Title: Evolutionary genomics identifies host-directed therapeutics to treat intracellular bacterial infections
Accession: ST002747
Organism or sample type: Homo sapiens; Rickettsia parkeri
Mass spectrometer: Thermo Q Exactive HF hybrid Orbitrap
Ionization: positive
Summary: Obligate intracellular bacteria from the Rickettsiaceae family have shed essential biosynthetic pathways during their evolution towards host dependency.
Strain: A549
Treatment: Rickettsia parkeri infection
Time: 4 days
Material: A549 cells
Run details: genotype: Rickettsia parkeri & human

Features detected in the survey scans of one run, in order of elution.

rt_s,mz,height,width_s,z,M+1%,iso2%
61,88.0043,2.3e6,1,-,-,-
61,136.0618,2.1e6,1,-,-,-
61,138.9801,1.9e6,1,-,-,-
61,133.9746,1.3e6,1,-,-,-
61,263.8892,1.2e6,1,-,-,-
61,78.9990,1.0e6,2,-,-,-
61,155.9743,7.7e5,2,-,-,-
61,265.8895,7.3e5,1,-,-,-
61,105.5199,6.1e5,2,-,-,-
61,338.8030,2.6e6,1,-,-,-
61,118.9674,2.5e6,1,-,-,-
61,114.9641,2.2e6,2,-,-,-
61,209.9458,2.0e6,1,-,-,-
61,117.9797,1.9e6,1,-,-,-
61,182.9619,1.9e6,2,-,-,-
61,212.0740,1.8e6,2,-,-,-
61,139.1230,1.7e6,1,-,-,-
61,100.9322,1.6e6,5,-,-,-
61,200.9723,1.5e6,1,-,-,-
61,314.8496,1.5e6,3,-,-,-
61,100.0111,1.5e6,1,-,-,-
61,158.9722,1.4e6,2,-,-,-
61,168.9195,1.4e6,1,-,-,-
61,279.9048,1.4e6,1,-,-,-
61,130.9664,1.2e6,5,-,-,-
61,260.1509,1.1e6,1,-,-,-
61,163.9648,1.1e6,1,-,-,-
61,210.0584,1.1e6,1,-,-,-
61,101.0117,1.1e6,2,-,-,-
61,386.7795,1.0e6,2,-,-,-
61,100.9568,9.4e5,2,-,-,-
61,331.9166,9.1e5,5,-,-,-
61,126.9675,8.3e5,1,-,-,-
61,379.8295,7.6e5,2,-,-,-
61,119.9571,7.2e5,1,-,-,-
61,370.7936,7.0e5,2,-,-,-
61,318.9076,6.1e5,5,-,-,-
61,266.8731,5.8e5,2,-,-,-
61,79.9967,5.6e5,2,-,-,-
61,129.9790,4.9e5,1,-,-,-
61,436.7278,4.9e5,3,-,-,-
61,197.0483,4.5e5,3,-,-,-
61,484.7332,3.8e5,2,-,-,-
61,149.0234,3.3e5,1,-,-,-
61,291.8841,2.3e6,5,-,-,-
61,313.9286,1.1e6,3,-,-,-
61,96.9719,9.3e5,3,-,-,-
61,309.8949,9.2e5,5,-,-,-
61,118.0863,8.1e5,3,-,-,-
61,72.0808,8.1e5,2,-,-,-
61,272.9022,7.9e5,1,-,-,-
61,300.8971,7.8e5,4,-,-,-
61,293.8833,6.9e5,2,-,-,-
61,290.9126,6.6e5,3,-,-,-
61,224.9884,6.5e5,3,-,-,-
61,174.9569,6.1e5,21,-,-,-
61,468.7195,5.6e5,2,-,-,-
61,70.0652,5.4e5,7,-,-,-
61,365.8006,5.0e5,3,-,-,-
61,118.9428,4.5e5,3,-,-,-
61,221.9937,3.8e5,8,-,-,-
61,290.8872,3.4e5,2,-,-,-
61,367.7992,2.8e5,3,-,-,-
62,107.5173,1.3e6,3,-,-,-
62,195.9936,4.5e5,2,-,-,-
62,128.9508,2.1e6,5,-,-,-
62,163.9906,2.0e6,1,-,-,-
62,99.0106,1.9e6,2,-,-,-
62,133.9599,1.3e6,2,-,-,-
62,95.9734,1.3e6,4,-,-,-
62,147.9772,1.2e6,3,-,-,-
62,152.9949,1.2e6,6,-,-,-
62,96.9612,1.0e6,5,-,-,-
62,363.8004,9.3e5,3,-,-,-
62,120.1019,7.9e5,2,-,-,-
62,362.8022,5.7e5,3,-,-,-
62,109.5239,4.9e5,4,-,-,-
62,111.5190,4.5e5,9,-,-,-
62,653.6800,4.5e5,4,-,-,-
62,584.6580,4.1e5,3,-,-,-
62,71.9721,3.9e5,5,-,-,-
62,122.9641,3.8e5,3,-,-,-
62,112.5195,3.5e5,6,-,-,-
62,625.6849,3.3e5,4,-,-,-
62,201.8653,2.8e5,7,-,-,-
63,131.9298,2.6e6,3,-,-,-
63,145.9791,2.5e6,2,-,-,-
63,327.9181,2.4e6,5,-,-,-
63,211.0965,2.2e6,2,-,-,-
63,303.9040,2.1e6,3,-,-,-
63,395.7954,2.0e6,3,-,-,-
63,149.0596,2.0e6,2,-,-,-
63,277.8598,1.9e6,2,-,-,-
63,357.8232,1.7e6,4,-,-,-
63,184.1695,1.3e6,2,-,-,-
63,368.7936,1.2e6,3,-,-,-
63,495.7206,1.2e6,2,-,-,-
63,295.8706,1.1e6,2,-,-,-
63,462.7270,1.0e6,3,1,47,-
63,377.8290,1.0e6,4,-,-,-
63,582.6574,1.0e6,3,-,-,-
63,316.8913,9.6e5,4,-,-,-
63,185.9831,8.9e5,21,-,-,-
63,133.9269,8.7e5,2,-,-,-
63,304.9024,8.3e5,3,-,-,-
63,441.0401,8.3e5,1,-,-,-
63,274.1647,8.0e5,2,-,-,-
63,334.8072,7.5e5,3,-,-,-
63,509.7458,7.2e5,3,-,-,-
63,497.7191,6.7e5,3,-,-,-
63,279.8584,6.7e5,2,-,-,-
63,384.8082,6.3e5,3,-,-,-
63,714.5730,6.3e5,2,-,-,-
63,73.0648,6.0e5,4,-,-,-
63,137.9878,6.0e5,4,-,-,-
63,400.8218,5.8e5,5,-,-,-
63,149.9405,5.8e5,2,-,-,-
63,404.8274,5.7e5,2,-,-,-
63,399.7918,5.6e5,3,-,-,-
63,197.0009,5.6e5,5,-,-,-
63,512.7282,5.6e5,4,-,-,-
63,71.9710,5.6e5,5,-,-,-
63,432.8354,5.5e5,4,-,-,-
63,317.8895,5.0e5,1,-,-,-
63,88.9321,4.7e5,4,-,-,-
63,82.2274,4.6e5,6,-,-,-
63,553.7548,4.4e5,4,-,-,-
63,642.6433,4.4e5,2,-,-,-
63,477.7540,4.2e5,3,-,-,-
63,82.2288,3.9e5,4,-,-,-
63,460.7798,3.8e5,4,-,-,-
63,358.8222,3.7e5,6,-,-,-
63,716.5734,2.8e5,3,-,-,-
63,224.1856,2.4e6,3,-,-,-
63,341.9236,1.5e6,20,-,-,-
63,354.7686,1.2e6,3,-,-,-
63,503.7533,1.2e6,4,1,47,-
63,397.7939,1.0e6,3,-,-,-
63,204.1018,8.9e5,2,-,-,-
63,170.9610,8.3e5,3,-,-,-
63,233.0784,7.8e5,2,-,-,-
63,322.8830,7.5e5,3,-,-,-
63,324.2380,6.7e5,3,-,-,-
63,435.8192,6.2e5,4,-,-,-
63,538.7224,6.0e5,4,-,-,-
63,437.8141,5.9e5,4,-,-,-
63,131.1066,5.8e5,2,-,-,-
63,403.8287,5.7e5,5,-,-,-
63,356.7667,5.6e5,2,-,-,-
63,641.6504,5.2e5,2,-,-,-
63,127.9676,5.0e5,5,-,-,-
63,432.8216,4.3e5,9,-,-,-
63,333.9131,3.4e5,5,-,-,-
63,161.0743,1.9e6,2,-,-,-
63,64.0159,1.5e6,4,-,-,-
63,355.8761,1.3e6,4,-,-,-
63,180.1594,1.1e6,2,-,-,-
63,231.1589,9.4e5,2,-,-,-
63,187.9848,8.6e5,10,-,-,-
63,202.9960,8.2e5,8,-,-,-
63,334.9098,6.4e5,8,-,-,-
63,139.9956,4.1e5,10,-,-,-
63,107.0703,4.1e5,3,-,-,-
63,555.7529,2.9e5,6,-,-,-
63,304.8927,2.7e5,5,-,-,-
64,177.0691,1.4e6,2,-,-,-
64,143.9808,7.7e5,16,-,-,-
64,651.6799,5.0e5,2,-,-,-
64,234.1337,4.4e5,2,-,-,-
64,176.9526,4.4e5,4,-,-,-
64,88.0216,4.3e5,2,-,-,-
64,299.9126,2.8e5,2,-,-,-
64,241.1045,2.3e6,2,-,-,-
64,279.0932,1.1e6,2,-,-,-
64,264.1804,5.4e5,2,-,-,-
64,406.8263,5.2e5,4,-,-,-
65,332.9106,2.3e6,17,-,-,-
65,171.1491,2.2e6,2,-,-,-
65,433.8190,1.5e6,16,1,21,-
65,125.9722,1.3e6,17,-,-,-
65,400.8449,1.2e6,4,-,-,-
65,111.5219,9.4e5,19,-,-,-
65,449.8139,8.3e5,9,-,-,-
65,272.1855,7.4e5,2,-,-,-
65,623.6843,6.2e5,4,-,-,-
65,183.0302,5.2e5,4,-,-,-
65,158.1539,4.5e5,5,-,-,-
65,411.8196,4.3e5,5,-,-,-
65,310.2220,3.9e5,4,-,-,-
65,282.1909,3.7e5,5,-,-,-
65,288.1803,3.6e5,2,-,-,-
65,260.1857,3.2e5,3,-,-,-
65,423.7901,2.9e5,7,-,-,-
65,116.1070,2.9e5,18,-,-,-
65,180.9851,2.4e5,6,-,-,-
65,185.9888,2.5e6,16,-,-,-
65,142.9912,2.3e6,17,-,-,-
65,102.0914,2.2e6,2,-,-,-
65,182.9947,1.5e6,9,-,-,-
65,202.1801,1.4e6,2,-,-,-
